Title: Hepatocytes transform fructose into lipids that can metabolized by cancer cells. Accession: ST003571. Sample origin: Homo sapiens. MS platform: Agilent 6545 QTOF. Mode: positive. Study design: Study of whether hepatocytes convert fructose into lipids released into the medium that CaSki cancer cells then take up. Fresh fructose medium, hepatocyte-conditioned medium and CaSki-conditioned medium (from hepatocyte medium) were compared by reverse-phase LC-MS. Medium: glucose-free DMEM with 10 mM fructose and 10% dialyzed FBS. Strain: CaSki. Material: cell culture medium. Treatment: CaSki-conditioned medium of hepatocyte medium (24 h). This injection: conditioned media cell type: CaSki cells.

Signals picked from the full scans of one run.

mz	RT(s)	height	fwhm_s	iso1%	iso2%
165.1	85	1.1e3	3	-	-
397.1	85	9.8e2	3	-	-
459.3	85	9.5e2	6	-	-
383.1	85	8.4e2	3	-	-
305.2	86	1.9e4	4	12	3
432.3	86	8.0e3	7	21	6
167.1	86	2.3e3	4	-	-
384.8	86	1.5e3	2	-	-
415.3	86	1.5e3	8	-	-
271.0	86	1.2e3	4	-	-
274.1	86	1.2e3	4	-	-
335.2	86	1.1e3	5	-	-
220.1	86	9.8e2	4	-	-
356.1	86	8.9e2	3	-	-
291.1	86	8.2e2	6	-	-
261.1	86	1.4e4	3	11	12
316.2	86	1.3e4	3	19	4
388.3	86	1.0e4	6	19	3
344.2	86	7.7e3	5	17	10
327.2	86	7.0e3	5	20	7
371.2	86	3.5e3	7	27	-
453.2	86	1.6e3	3	27	-
497.2	86	9.2e2	3	-	-
416.3	86	8.1e2	5	-	-
283.2	87	1.0e4	3	16	4
217.1	87	7.1e3	3	10	-
239.1	87	5.2e3	3	15	-
365.2	87	2.9e3	3	15	-
300.2	87	2.3e3	4	18	-
409.2	87	2.3e3	3	-	-
177.1	87	1.6e3	4	-	-
195.1	87	1.5e3	3	-	-
216.1	87	1.0e3	3	-	-
245.1	87	9.4e2	4	-	-
152.1	87	3.0e4	3	10	-
170.1	87	1.8e4	3	8	3
321.1	87	2.3e3	3	14	-
277.1	87	1.9e3	4	-	-
190.1	87	1.7e3	3	-	-
173.1	87	1.2e3	3	-	-
446.3	88	9.5e2	4	-	-
402.3	88	1.0e3	7	-	-
358.2	89	9.7e2	7	-	-
264.9	90	8.7e2	8	-	-
599.4	92	9.0e3	3	30	7
294.2	92	9.9e2	4	-	-
513.4	92	1.1e3	4	-	-
160.2	92	8.9e2	2	-	-
215.1	92	7.7e2	3	-	-
441.8	93	3.6e3	4	20	-
882.6	93	2.0e3	3	46	17
526.4	93	5.7e3	4	27	-
526.9	93	3.8e3	4	10	-
442.3	93	1.7e3	5	-	-
351.2	93	1.2e3	4	-	-
242.9	93	1.1e3	18	-	-
351.6	93	7.8e2	4	-	-
188.2	93	7.8e2	3	-	-
165.1	94	2.3e3	5	-	-
192.2	94	1.3e3	2	-	-
440.9	94	1.0e3	16	-	-
153.1	94	7.6e2	4	-	-
156.1	95	3.2e3	6	-	-
405.1	95	1.5e3	4	24	-
166.1	95	1.7e3	7	-	-
215.1	95	1.0e3	4	-	-
389.1	95	9.9e2	6	-	-
224.2	96	1.3e3	3	27	-
206.2	96	1.3e3	4	-	-
192.2	96	1.2e3	4	-	-
430.2	96	2.8e3	8	-	-
309.1	96	1.5e3	5	29	-
273.2	97	9.9e2	7	-	-
367.1	97	3.5e4	5	17	5
335.1	97	5.4e3	5	18	8
160.0	97	3.9e3	5	-	-
257.1	97	8.9e2	7	-	-
181.2	97	8.9e2	11	-	-
224.2	98	1.3e3	3	-	-
217.1	98	9.4e2	5	-	-
616.8	99	8.7e2	20	-	-
159.1	99	7.7e2	6	-	-
192.1	101	1.0e4	8	15	-
748.8	101	1.0e3	7	-	-
278.2	102	2.4e3	8	26	-
331.2	102	1.8e3	5	-	-
334.3	102	8.4e2	5	-	-
309.2	103	1.7e3	5	29	-
226.2	104	4.5e3	3	18	-
198.2	104	9.7e2	6	-	-
266.2	105	1.5e3	5	26	-
466.2	105	8.3e2	6	-	-
208.2	105	7.7e2	4	-	-
184.2	106	8.3e2	6	-	-
451.2	107	3.0e3	9	23	-
449.1	107	1.3e3	5	-	-
171.1	108	1.3e3	5	-	-
278.2	108	7.7e2	8	-	-
384.3	108	1.8e3	7	32	-
367.3	108	1.6e3	6	-	-
389.3	108	1.4e3	6	19	-
748.8	108	1.2e3	8	-	-
473.1	108	7.8e2	7	-	-
583.4	109	2.5e3	6	25	-
583.9	109	1.2e3	7	-	-
748.8	112	1.1e3	2	-	-
248.2	113	9.9e2	8	-	-
228.2	114	1.3e3	7	-	-
442.3	114	2.7e3	6	-	-
200.2	114	1.2e3	4	-	-
476.3	115	2.1e3	2	-	-
460.3	115	4.0e3	2	-	-
406.2	117	3.9e3	7	-	-
477.3	117	7.6e2	9	-	-
387.2	117	8.8e5	3	23	3
159.1	117	9.3e2	6	-	-
518.3	117	7.8e2	7	-	-
281.1	118	1.4e4	7	16	3
503.3	118	1.9e3	5	33	-
446.2	118	1.6e3	4	33	-
219.2	118	8.8e2	4	-	-
474.3	118	1.2e5	8	23	4
488.3	118	1.7e4	8	31	6
790.4	118	1.7e4	5	42	11
369.2	118	1.1e4	7	24	-
249.1	118	3.7e3	7	-	-
795.3	118	2.5e3	6	53	-
265.1	118	1.6e3	7	24	-
508.2	118	1.4e3	7	27	-
811.3	118	1.2e3	5	73	-
404.2	119	1.5e5	7	18	-
267.1	119	9.2e4	7	13	2
431.2	119	3.0e4	8	23	4
409.2	119	1.9e4	8	25	5
425.1	119	1.3e4	7	25	-
263.1	119	2.0e3	7	20	-
748.8	119	1.3e3	17	-	-
203.1	119	7.9e2	8	-	-
250.1	120	7.6e2	7	-	-
460.3	120	5.4e3	6	30	-
426.3	124	1.1e3	7	-	-
500.4	124	2.1e3	6	-	-
251.2	125	8.4e2	4	-	-
274.3	130	1.7e3	6	-	-
748.8	131	1.5e3	5	-	-
228.3	132	7.7e2	5	-	-
244.3	133	1.1e3	7	-	-
172.2	134	3.4e3	5	17	-
558.4	135	1.3e3	9	38	-
484.3	135	1.1e3	8	-	-
748.8	137	1.2e3	2	-	-
343.3	137	9.0e3	5	18	3
240.2	137	4.5e3	5	16	-
352.9	141	3.6e3	204	-	-
226.3	142	2.1e3	7	-	-
267.1	145	1.6e3	8	-	-
256.3	145	7.8e2	19	-	-
409.2	145	1.0e3	9	-	-
320.3	146	1.4e3	8	28	-
924.8	147	1.1e3	89	-	-
331.1	147	8.4e2	7	-	-
313.2	148	1.1e3	6	-	-
177.0	148	9.4e3	368	-	-
237.1	148	2.1e3	4	17	-
431.2	148	9.9e2	7	34	-
387.2	149	7.5e3	7	25	-
488.3	149	3.2e3	7	29	-
616.5	149	1.2e3	8	39	-
379.2	149	9.6e2	6	-	-
474.3	149	4.7e3	7	30	8
455.4	149	1.3e3	8	34	-
441.4	149	9.2e2	8	-	-
237.1	150	2.3e3	2	16	-
456.3	151	9.2e2	7	-	-
550.9	156	2.0e3	231	-	-
304.3	156	1.5e3	9	-	-
487.4	157	1.9e3	9	33	-
501.4	158	1.4e3	9	-	-
473.4	158	1.1e3	8	-	-
748.8	158	1.4e3	22	-	-
572.9	159	2.2e3	449	-	-
1298.7	159	7.6e2	140	-	-
290.3	160	8.4e2	9	-	-
230.2	160	8.6e2	7	-	-
382.3	161	8.5e2	9	-	-
528.9	162	9.3e2	134	-	-
219.2	165	1.5e3	2	-	-
470.3	166	1.7e3	6	28	-
313.1	166	7.5e2	7	-	-
369.2	167	2.7e3	7	24	-
456.3	167	2.5e3	7	33	-
280.2	169	3.7e3	6	22	-
219.2	169	3.3e3	6	22	-
327.1	170	2.4e3	8	-	-
449.1	175	1.1e3	8	26	-
522.2	177	9.0e2	9	-	-
256.3	181	1.3e3	8	-	-
515.4	182	1.8e3	7	33	-
748.8	182	1.4e3	12	-	-
501.4	183	3.2e3	7	35	11
